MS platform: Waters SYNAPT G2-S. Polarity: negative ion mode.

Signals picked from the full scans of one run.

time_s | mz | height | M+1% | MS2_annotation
409 | 375.147 | 4.0e3 | - |
409 | 515.284 | 3.8e3 | - |
409 | 441.248 | 2.0e3 | 43 |
409 | 419.192 | 1.7e3 | - |
414 | 331.176 | 5.1e5 | 14 |
414 | 613.358 | 1.6e5 | - |
414 | 567.316 | 5.6e4 | 29 |
414 | 469.225 | 1.6e4 | - |
414 | 511.217 | 8.1e3 | - |
414 | 625.357 | 7.5e3 | 35 |
414 | 280.622 | 7.0e3 | 34 |
414 | 493.243 | 6.4e3 | - |
414 | 495.222 | 6.0e3 | - |
414 | 589.298 | 5.2e3 | - |
414 | 367.139 | 4.7e3 | - |
414 | 302.143 | 3.0e3 | - |
414 | 251.128 | 2.8e3 | - |
414 | 213.149 | 2.6e3 | - |
414 | 587.283 | 2.5e3 | - |
414 | 239.128 | 2.1e3 | - |
414 | 514.273 | 2.1e3 | - |
414 | 238.077 | 2.0e3 | - |
414 | 313.165 | 1.6e3 | - |
418 | 417.212 | 8.0e4 | 19 |
418 | 511.290 | 5.0e4 | 26 |
418 | 461.238 | 4.8e4 | - |
418 | 583.311 | 3.0e4 | - |
418 | 415.196 | 2.4e4 | - |
418 | 439.194 | 1.2e4 | 23 |
418 | 624.339 | 1.1e4 | - |
418 | 483.219 | 8.0e3 | - |
418 | 437.178 | 3.8e3 | - |
418 | 330.137 | 3.1e3 | - |
418 | 229.144 | 1.9e3 | - |
418 | 497.275 | 1.6e3 | 50 |
423 | 345.155 | 3.4e4 | 18 |
423 | 627.373 | 2.6e4 | 34 |
423 | 175.025 | 1.9e4 | 8 |
423 | 413.142 | 5.9e3 | - |
423 | 369.155 | 5.3e3 | 23 |
423 | 357.264 | 5.1e3 | - |
423 | 431.228 | 3.1e3 | - |
423 | 581.296 | 2.5e3 | - |
423 | 495.259 | 2.0e3 | 35 |
423 | 279.123 | 1.8e3 | - |
423 | 367.158 | 1.7e3 | - |
426 | 465.249 | 5.1e5 | 22 |
426 | 413.217 | 2.0e4 | 24 |
426 | 565.301 | 1.5e4 | 34 |
426 | 611.343 | 8.6e3 | - |
426 | 241.145 | 6.0e3 | - |
426 | 455.228 | 5.7e3 | 27 |
426 | 444.273 | 5.6e3 | - |
426 | 463.254 | 4.1e3 | - |
426 | 539.285 | 4.0e3 | 35 |
426 | 333.191 | 2.2e3 | - |
426 | 457.244 | 1.7e3 | - |
431 | 405.265 | 7.1e4 | - |
431 | 509.276 | 1.6e4 | - |
431 | 371.172 | 1.5e4 | 19 |
431 | 443.266 | 2.1e3 | - |
431 | 514.303 | 2.0e3 | - |
431 | 609.362 | 1.7e3 | - |
435 | 369.174 | 1.6e5 | - |
435 | 471.243 | 1.3e5 | 23 |
435 | 607.349 | 1.1e4 | - |
435 | 621.328 | 8.9e3 | - |
435 | 381.156 | 7.2e3 | - |
435 | 517.300 | 3.3e3 | - |
435 | 455.265 | 2.1e3 | 40 |
435 | 185.119 | 1.8e3 | - |
438 | 419.229 | 2.2e5 | 19 | C20H35O9-
438 | 489.271 | 4.2e4 | 24 |
438 | 441.211 | 3.3e4 | 20 |
438 | 510.253 | 2.6e4 | - |
438 | 511.255 | 1.6e4 | 28 |
438 | 514.278 | 7.3e3 | - |
438 | 443.228 | 4.8e3 | 20 |
438 | 254.623 | 4.6e3 | - |
438 | 495.297 | 4.5e3 | - |
438 | 224.062 | 4.5e3 | 18 |
438 | 183.140 | 3.3e3 | - |
438 | 353.234 | 2.8e3 | - |
438 | 321.170 | 2.2e3 | - |
438 | 243.161 | 1.7e3 | - |
438 | 469.243 | 1.6e3 | - |
443 | 427.217 | 3.8e3 | - |
443 | 211.134 | 2.2e3 | - |
443 | 255.160 | 1.6e3 | - |
447 | 567.318 | 5.4e4 | 32 |
447 | 405.265 | 1.7e4 | - |
447 | 589.300 | 1.1e4 | - |
447 | 493.281 | 6.1e3 | - |
447 | 445.245 | 5.7e3 | 23 |
447 | 611.380 | 4.4e3 | - |
447 | 471.260 | 2.9e3 | 29 |
447 | 489.214 | 1.9e3 | 20 |
447 | 469.281 | 1.7e3 | - |
451 | 395.207 | 9.4e3 | 26 |
451 | 411.202 | 4.0e3 | - |
451 | 423.226 | 2.2e3 | - |
451 | 453.214 | 2.2e3 | - |
451 | 391.285 | 1.8e3 | - |
455 | 512.268 | 1.0e4 | 38 |
455 | 591.354 | 3.3e3 | 33 |
455 | 593.369 | 2.0e3 | - |
460 | 447.260 | 4.5e3 | 25 |
460 | 393.191 | 1.8e3 | - |
463 | 373.187 | 2.8e3 | - |
463 | 605.333 | 2.1e3 | - |
467 | 315.255 | 2.7e3 | - |
467 | 237.150 | 1.6e3 | - |
471 | 325.184 | 2.0e4 | 17 | C18H29O3S-
475 | 397.223 | 1.8e4 | 19 |
475 | 293.179 | 8.8e3 | 16 |
475 | 385.223 | 2.9e3 | - |
480 | 411.202 | 7.8e3 | - |
480 | 479.188 | 1.7e3 | - |
488 | 447.238 | 3.7e3 | - |
500 | 315.254 | 4.9e3 | - |
503 | 449.254 | 3.4e4 | 25 |
508 | 265.148 | 2.8e3 | 22 |
516 | 233.155 | 5.0e3 | - |
516 | 295.228 | 1.6e3 | - |
520 | 251.132 | 1.6e3 | - |
548 | 299.259 | 2.1e4 | 18 |
548 | 367.246 | 3.2e3 | - |
560 | 297.243 | 6.0e3 | 8 |
564 | 339.200 | 1.2e4 | 23 | C19H31O3S-
564 | 194.906 | 1.9e3 | - |
573 | 116.928 | 3.4e4 | - |
573 | 117.929 | 3.6e3 | - |
573 | 216.853 | 2.2e3 | - |
573 | 342.872 | 2.1e3 | 14 |
573 | 256.846 | 1.7e3 | - |
573 | 114.934 | 1.7e3 | - |
576 | 271.228 | 3.1e3 | - |
576 | 274.885 | 2.9e3 | 20 |
576 | 299.259 | 2.3e3 | - |
585 | 306.823 | 1.9e3 | - |
593 | 222.841 | 2.0e3 | - |
593 | 431.192 | 1.7e3 | - |
593 | 307.195 | 1.6e3 | - |
596 | 238.836 | 3.7e3 | - |
601 | 100.934 | 9.0e3 | - |
601 | 144.923 | 7.3e3 | - |
601 | 200.859 | 4.5e3 | - |
608 | 355.158 | 8.4e4 | 27 |
608 | 381.174 | 1.8e4 | - |
613 | 337.206 | 1.8e3 | 14 |
633 | 265.148 | 4.2e4 | 14 |
636 | 297.153 | 1.6e4 | 18 |
636 | 333.135 | 2.4e3 | 12 |
644 | 383.189 | 2.6e4 | - |
749 | 321.173 | 2.2e3 | 18 |
782 | 136.892 | 1.9e3 | - |
785 | 279.163 | 1.7e3 | - |
790 | 311.168 | 9.0e4 | 16 | C17H27O3S-
790 | 309.173 | 7.3e3 | 16 |
790 | 379.156 | 6.2e3 | 20 | C18H28NaO5S-
793 | 134.895 | 5.3e3 | - |
793 | 500.843 | 2.3e3 | - |
793 | 348.895 | 1.9e3 | - |
798 | 248.960 | 3.6e4 | - |
798 | 112.986 | 2.5e4 | - |
798 | 180.973 | 1.2e4 | - |
798 | 772.793 | 5.1e3 | - |
798 | 484.869 | 4.6e3 | - |
798 | 264.934 | 4.3e3 | - |
798 | 636.818 | 4.2e3 | 10 |
798 | 416.882 | 3.2e3 | - |
798 | 568.830 | 2.9e3 | - |
798 | 788.766 | 2.9e3 | 32 |
798 | 720.776 | 2.4e3 | 27 |
798 | 652.789 | 1.8e3 | - |
798 | 526.854 | 1.6e3 | - |
798 | 736.749 | 1.5e3 | - |
802 | 316.948 | 2.9e4 | - |
810 | 325.184 | 2.5e3 | 22 |
810 | 280.622 | 1.8e3 | - |
810 | 200.881 | 1.5e3 | - |
814 | 116.929 | 3.6e4 | - |
814 | 117.929 | 3.8e3 | - |
814 | 168.990 | 1.7e3 | - |
822 | 146.938 | 1.6e3 | - |
827 | 235.926 | 7.9e3 | 7 |
827 | 262.858 | 2.2e3 | - |
827 | 190.928 | 2.0e3 | - |
830 | 145.931 | 1.7e4 | 4 |
830 | 352.854 | 6.1e3 | 11 |
830 | 101.941 | 4.4e3 | - |
830 | 420.840 | 3.8e3 | 16 |
830 | 151.923 | 3.2e3 | - |
830 | 356.830 | 2.8e3 | 16 |
830 | 424.817 | 2.3e3 | - |
